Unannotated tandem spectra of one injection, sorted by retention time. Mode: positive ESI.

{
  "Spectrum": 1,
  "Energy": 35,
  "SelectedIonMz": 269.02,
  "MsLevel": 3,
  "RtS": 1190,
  "Mz": [136.957, 251.193],
  "h": [100, 9]
}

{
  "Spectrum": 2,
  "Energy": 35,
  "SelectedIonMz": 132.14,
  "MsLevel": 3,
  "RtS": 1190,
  "Mz": [89.960, 113.873],
  "h": [100, 22]
}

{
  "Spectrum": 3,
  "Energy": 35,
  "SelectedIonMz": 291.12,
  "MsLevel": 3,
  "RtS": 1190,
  "Mz": [158.966],
  "h": [100]
}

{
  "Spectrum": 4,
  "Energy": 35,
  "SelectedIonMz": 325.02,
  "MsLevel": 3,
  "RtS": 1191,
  "Mz": [162.958, 271.166, 142.827, 127.244, 288.246],
  "h": [100, 63, 47, 47, 40]
}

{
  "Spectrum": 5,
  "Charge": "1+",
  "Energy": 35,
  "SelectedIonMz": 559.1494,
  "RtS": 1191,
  "Mz": [291.157, 158.992],
  "h": [100, 3]
}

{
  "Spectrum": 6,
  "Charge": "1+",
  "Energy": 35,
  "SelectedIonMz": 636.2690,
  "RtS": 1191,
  "Mz": [324.963, 486.892, 618.238, 270.922, 288.845, 473.949, 486.220, 342.941, 456.122, 306.909],
  "h": [100, 13, 12, 11, 11, 5, 4, 2, 2, 2]
}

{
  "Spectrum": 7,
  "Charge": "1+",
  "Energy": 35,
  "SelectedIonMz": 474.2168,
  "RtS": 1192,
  "Mz": [311.859, 456.135, 325.009, 259.063, 293.748, 162.944, 341.152, 288.788, 342.325, 246.723],
  "h": [100, 64, 53, 43, 21, 21, 9, 9, 4, 3]
}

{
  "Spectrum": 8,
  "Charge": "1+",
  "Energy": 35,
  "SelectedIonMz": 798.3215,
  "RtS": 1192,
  "Mz": [324.978, 486.728, 270.891, 648.630, 666.506, 504.398, 618.289, 288.698, 649.348, 343.107],
  "h": [100, 48, 10, 7, 5, 4, 3, 3, 2, 2]
}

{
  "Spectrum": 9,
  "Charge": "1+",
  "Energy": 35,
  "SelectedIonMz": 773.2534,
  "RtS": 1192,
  "Mz": [610.762, 581.119, 454.470, 645.665, 374.443, 755.352],
  "h": [100, 94, 84, 70, 55, 34]
}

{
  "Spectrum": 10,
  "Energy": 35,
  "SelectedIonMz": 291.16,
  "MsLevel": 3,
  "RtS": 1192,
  "Mz": [158.917],
  "h": [100]
}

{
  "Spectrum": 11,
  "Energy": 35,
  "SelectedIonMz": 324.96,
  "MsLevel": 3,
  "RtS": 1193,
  "Mz": [162.930, 271.008, 288.785, 144.885, 126.959, 307.164, 246.994, 252.709],
  "h": [100, 67, 64, 47, 19, 15, 7, 4]
}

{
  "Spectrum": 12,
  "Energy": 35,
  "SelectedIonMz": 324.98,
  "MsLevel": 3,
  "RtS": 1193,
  "Mz": [271.079, 289.099, 126.987, 163.113, 108.479, 145.174],
  "h": [100, 71, 17, 17, 9, 5]
}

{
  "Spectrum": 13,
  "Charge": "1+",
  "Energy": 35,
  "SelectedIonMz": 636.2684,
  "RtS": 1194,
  "Mz": [325.084, 486.869, 288.815, 618.243, 271.008, 474.094, 342.885, 456.017, 241.239, 600.321],
  "h": [100, 15, 13, 9, 8, 6, 3, 2, 2, 1]
}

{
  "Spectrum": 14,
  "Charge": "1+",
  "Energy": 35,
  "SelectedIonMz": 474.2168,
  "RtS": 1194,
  "Mz": [311.845, 325.030, 294.117, 456.030, 288.830, 438.167, 293.235, 259.025, 306.787, 276.124],
  "h": [100, 84, 78, 62, 35, 24, 21, 16, 12, 11]
}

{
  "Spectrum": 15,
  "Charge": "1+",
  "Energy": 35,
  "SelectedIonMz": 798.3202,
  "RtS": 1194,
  "Mz": [324.922, 486.916, 288.775, 505.189, 469.120, 625.755, 649.438, 648.832],
  "h": [100, 16, 13, 9, 9, 8, 5, 4]
}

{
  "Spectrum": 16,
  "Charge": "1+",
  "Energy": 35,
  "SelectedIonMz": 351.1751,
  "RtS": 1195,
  "Mz": [219.978, 132.008, 315.292, 201.973, 341.824, 333.318],
  "h": [100, 3, 2, 2, 2, 1]
}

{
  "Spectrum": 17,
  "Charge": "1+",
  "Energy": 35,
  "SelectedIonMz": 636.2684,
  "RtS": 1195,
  "Mz": [324.978, 326.117, 619.305, 487.955, 289.908, 270.929, 343.951, 272.138, 591.197, 288.887],
  "h": [100, 68, 24, 19, 15, 10, 10, 8, 8, 7]
}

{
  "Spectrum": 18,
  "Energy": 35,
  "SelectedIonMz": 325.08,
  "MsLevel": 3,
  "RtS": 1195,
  "Mz": [162.860, 271.073, 145.181, 97.032, 288.049, 289.071, 144.506, 187.219, 126.986, 160.676],
  "h": [100, 45, 20, 14, 14, 10, 10, 10, 10, 5]
}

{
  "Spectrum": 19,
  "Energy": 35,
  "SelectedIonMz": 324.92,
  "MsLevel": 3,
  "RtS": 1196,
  "Mz": [163.073, 288.932, 144.991, 252.878, 109.043, 126.750],
  "h": [100, 40, 34, 18, 13, 10]
}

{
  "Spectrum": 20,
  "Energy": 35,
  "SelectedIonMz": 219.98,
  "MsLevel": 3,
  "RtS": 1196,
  "Mz": [201.954, 184.040, 129.827, 173.399, 174.053, 171.954],
  "h": [100, 45, 20, 11, 6, 2]
}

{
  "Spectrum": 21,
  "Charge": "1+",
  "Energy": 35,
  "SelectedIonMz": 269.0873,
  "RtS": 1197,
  "Mz": [136.917],
  "h": [100]
}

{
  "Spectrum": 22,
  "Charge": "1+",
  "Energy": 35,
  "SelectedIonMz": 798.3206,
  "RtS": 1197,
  "Mz": [325.049, 486.788, 648.803, 271.025, 649.479, 307.325, 779.848, 666.980, 749.145, 529.227],
  "h": [100, 39, 20, 11, 3, 2, 2, 2, 2, 2]
}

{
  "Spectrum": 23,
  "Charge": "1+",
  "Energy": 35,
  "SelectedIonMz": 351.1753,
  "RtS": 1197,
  "Mz": [220.060, 132.007, 332.821, 183.950, 287.206, 202.049],
  "h": [100, 4, 3, 2, 1, 1]
}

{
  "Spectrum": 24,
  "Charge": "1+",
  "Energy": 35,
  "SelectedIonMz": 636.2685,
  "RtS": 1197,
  "Mz": [324.918, 325.941, 487.965, 486.894, 289.923, 600.596, 271.992, 619.434, 475.232, 505.591],
  "h": [100, 77, 30, 10, 9, 8, 8, 8, 5, 5]
}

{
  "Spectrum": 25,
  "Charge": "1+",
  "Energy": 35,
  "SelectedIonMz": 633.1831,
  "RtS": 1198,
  "Mz": [291.129, 365.219, 615.393, 502.141, 535.187, 597.066, 517.672],
  "h": [100, 77, 3, 3, 2, 1, 1]
}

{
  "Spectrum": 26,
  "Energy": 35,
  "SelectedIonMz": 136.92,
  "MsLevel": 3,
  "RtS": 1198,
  "Mz": [109.762],
  "h": [100]
}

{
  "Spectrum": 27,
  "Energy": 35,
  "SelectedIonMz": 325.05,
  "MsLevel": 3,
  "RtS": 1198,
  "Mz": [162.540, 271.116, 144.801, 163.185, 288.852],
  "h": [100, 45, 24, 21, 9]
}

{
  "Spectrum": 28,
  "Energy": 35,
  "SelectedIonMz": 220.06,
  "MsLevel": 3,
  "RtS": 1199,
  "Mz": [201.948, 130.059, 184.082, 173.491, 89.077],
  "h": [100, 21, 18, 6, 1]
}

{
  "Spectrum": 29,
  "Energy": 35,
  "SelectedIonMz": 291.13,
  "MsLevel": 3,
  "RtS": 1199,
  "Mz": [158.985],
  "h": [100]
}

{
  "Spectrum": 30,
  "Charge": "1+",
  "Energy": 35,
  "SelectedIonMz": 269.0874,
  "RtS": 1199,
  "Mz": [136.955, 251.260],
  "h": [100, 2]
}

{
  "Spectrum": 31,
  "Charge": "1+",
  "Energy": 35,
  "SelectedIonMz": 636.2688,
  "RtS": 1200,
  "Mz": [326.068, 324.983, 487.970, 619.099, 487.221, 271.887, 369.086, 457.239, 290.011, 475.334],
  "h": [100, 73, 35, 22, 17, 11, 10, 10, 7, 7]
}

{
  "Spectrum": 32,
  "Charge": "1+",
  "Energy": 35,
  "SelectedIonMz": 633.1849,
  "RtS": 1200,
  "Mz": [291.179, 365.239, 615.384],
  "h": [100, 78, 1]
}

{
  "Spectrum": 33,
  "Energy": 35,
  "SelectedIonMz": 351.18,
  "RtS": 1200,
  "Mz": [220.044, 345.404, 342.985, 233.151, 129.985, 201.890, 132.000, 319.261, 261.160, 182.054],
  "h": [100, 5, 3, 3, 2, 2, 2, 2, 1, 1]
}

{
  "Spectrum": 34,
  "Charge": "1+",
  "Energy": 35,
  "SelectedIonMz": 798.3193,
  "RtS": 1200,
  "Mz": [324.998, 486.808, 326.009, 487.955, 649.961, 667.074, 288.875, 271.097, 648.443, 324.393],
  "h": [100, 59, 42, 21, 13, 12, 10, 10, 7, 6]
}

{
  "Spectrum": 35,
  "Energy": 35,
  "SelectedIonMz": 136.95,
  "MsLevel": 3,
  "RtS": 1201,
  "Mz": [118.982],
  "h": [100]
}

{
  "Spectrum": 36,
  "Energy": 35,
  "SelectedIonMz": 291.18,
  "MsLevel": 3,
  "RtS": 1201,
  "Mz": [158.996],
  "h": [100]
}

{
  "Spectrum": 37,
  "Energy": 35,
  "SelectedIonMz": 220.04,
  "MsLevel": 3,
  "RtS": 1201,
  "Mz": [201.996, 184.072, 130.044, 173.670, 65.117],
  "h": [100, 36, 35, 6, 4]
}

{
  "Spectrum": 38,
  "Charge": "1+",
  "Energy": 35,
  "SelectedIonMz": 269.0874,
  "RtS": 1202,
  "Mz": [136.989, 251.183],
  "h": [100, 2]
}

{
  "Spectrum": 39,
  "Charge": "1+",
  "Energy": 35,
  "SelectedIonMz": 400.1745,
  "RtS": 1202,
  "Mz": [132.055, 269.224, 390.690, 382.229, 170.108, 357.127, 300.064, 359.312, 164.044, 311.358],
  "h": [100, 22, 12, 8, 7, 6, 6, 4, 4, 3]
}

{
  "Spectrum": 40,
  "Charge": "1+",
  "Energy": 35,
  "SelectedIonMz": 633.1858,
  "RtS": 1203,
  "Mz": [291.078, 365.186, 615.098, 529.056, 596.878, 614.074],
  "h": [100, 53, 2, 1, 1, 1]
}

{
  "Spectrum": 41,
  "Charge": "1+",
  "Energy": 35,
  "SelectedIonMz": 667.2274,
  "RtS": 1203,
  "Mz": [538.109, 665.273, 650.271],
  "h": [100, 34, 30]
}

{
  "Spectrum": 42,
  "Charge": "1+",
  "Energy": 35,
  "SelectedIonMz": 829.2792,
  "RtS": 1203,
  "Mz": [573.582, 578.067, 527.947, 811.110],
  "h": [100, 93, 69, 55]
}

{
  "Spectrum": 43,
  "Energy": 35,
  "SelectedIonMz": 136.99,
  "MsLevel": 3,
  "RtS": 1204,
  "Mz": [136.960],
  "h": [100]
}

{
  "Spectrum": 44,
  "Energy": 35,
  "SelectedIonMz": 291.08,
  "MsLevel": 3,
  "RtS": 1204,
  "Mz": [159.022],
  "h": [100]
}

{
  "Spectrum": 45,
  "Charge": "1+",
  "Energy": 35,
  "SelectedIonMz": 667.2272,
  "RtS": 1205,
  "Mz": [527.215, 648.907, 486.852, 324.784, 650.257, 511.486, 540.927, 595.152, 647.507, 537.247],
  "h": [100, 59, 40, 27, 27, 23, 14, 12, 11, 11]
}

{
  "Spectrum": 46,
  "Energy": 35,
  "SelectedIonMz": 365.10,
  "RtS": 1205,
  "Mz": [203.042, 347.166, 305.209, 184.960, 247.060, 244.924, 348.384, 317.337, 335.023, 285.194],
  "h": [100, 53, 48, 41, 6, 2, 2, 2, 1, 1]
}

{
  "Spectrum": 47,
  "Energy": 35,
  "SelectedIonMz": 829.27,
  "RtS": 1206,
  "Mz": [486.614, 813.660, 689.666, 694.933],
  "h": [100, 47, 24, 12]
}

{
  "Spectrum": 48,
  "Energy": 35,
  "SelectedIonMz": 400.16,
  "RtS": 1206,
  "Mz": [131.996, 388.386, 391.405, 285.144, 358.937, 246.279, 300.170, 382.109, 367.420, 357.705],
  "h": [100, 34, 17, 15, 11, 6, 4, 4, 3, 3]
}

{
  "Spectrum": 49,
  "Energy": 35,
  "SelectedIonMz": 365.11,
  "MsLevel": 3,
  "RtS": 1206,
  "Mz": [305.205, 203.053, 347.306, 306.269, 316.664, 185.125, 335.071, 245.163],
  "h": [100, 89, 22, 5, 2, 2, 1, 1]
}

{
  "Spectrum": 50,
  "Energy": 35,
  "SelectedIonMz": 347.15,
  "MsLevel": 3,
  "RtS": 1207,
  "Mz": [185.113],
  "h": [100]
}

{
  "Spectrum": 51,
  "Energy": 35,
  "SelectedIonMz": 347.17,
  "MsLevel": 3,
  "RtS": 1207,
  "Mz": [185.154, 203.025, 317.280, 319.306, 227.214, 320.994, 284.950],
  "h": [100, 80, 71, 56, 41, 26, 18]
}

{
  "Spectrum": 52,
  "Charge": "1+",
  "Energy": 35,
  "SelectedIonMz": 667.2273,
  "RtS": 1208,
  "Mz": [649.787, 486.853, 527.454, 520.514, 621.100, 650.548, 365.234, 306.850, 513.385, 549.208],
  "h": [100, 92, 52, 25, 16, 14, 11, 9, 9, 8]
}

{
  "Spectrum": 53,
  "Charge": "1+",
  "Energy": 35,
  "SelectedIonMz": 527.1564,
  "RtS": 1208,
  "Mz": [365.168, 347.139, 467.235, 509.202, 366.198, 305.186, 468.321, 202.955, 348.267, 185.051],
  "h": [100, 54, 37, 19, 9, 7, 3, 3, 3, 3]
}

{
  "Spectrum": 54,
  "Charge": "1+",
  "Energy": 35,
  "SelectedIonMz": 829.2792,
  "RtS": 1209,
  "Mz": [486.727, 727.021, 520.382, 774.734, 785.517, 384.141, 598.294],
  "h": [100, 63, 59, 48, 37, 27, 15]
}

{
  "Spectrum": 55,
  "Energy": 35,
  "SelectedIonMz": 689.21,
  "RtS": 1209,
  "Mz": [527.287, 509.309, 629.274, 365.240, 347.137, 528.324, 467.314, 671.301, 630.378, 510.280],
  "h": [100, 69, 45, 33, 28, 12, 9, 6, 5, 4]
}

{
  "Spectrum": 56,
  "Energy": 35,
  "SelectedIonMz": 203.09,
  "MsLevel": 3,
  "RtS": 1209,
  "Mz": [184.953],
  "h": [100]
}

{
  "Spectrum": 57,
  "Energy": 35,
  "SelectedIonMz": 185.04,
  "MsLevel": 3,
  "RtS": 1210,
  "Mz": [59.051],
  "h": [100]
}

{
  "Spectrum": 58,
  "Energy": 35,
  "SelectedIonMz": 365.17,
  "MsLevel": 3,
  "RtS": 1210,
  "Mz": [203.034, 305.204, 347.205, 245.048, 306.060, 335.242, 185.015, 303.934, 275.201, 347.877],
  "h": [100, 89, 44, 10, 6, 6, 3, 3, 2, 2]
}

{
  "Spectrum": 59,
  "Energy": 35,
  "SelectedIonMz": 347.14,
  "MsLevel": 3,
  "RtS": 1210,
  "Mz": [185.046],
  "h": [100]
}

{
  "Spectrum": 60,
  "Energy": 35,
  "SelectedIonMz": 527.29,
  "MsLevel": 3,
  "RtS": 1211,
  "Mz": [347.025, 467.397, 365.077, 365.695, 508.932],
  "h": [100, 74, 59, 25, 4]
}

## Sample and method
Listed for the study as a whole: food metagenome, blank sample
Acquired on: LTQ-FT (Thermo Fisher Scientific)
Sample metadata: food: Pork sausage Vienna; organism: food metagenome
Study: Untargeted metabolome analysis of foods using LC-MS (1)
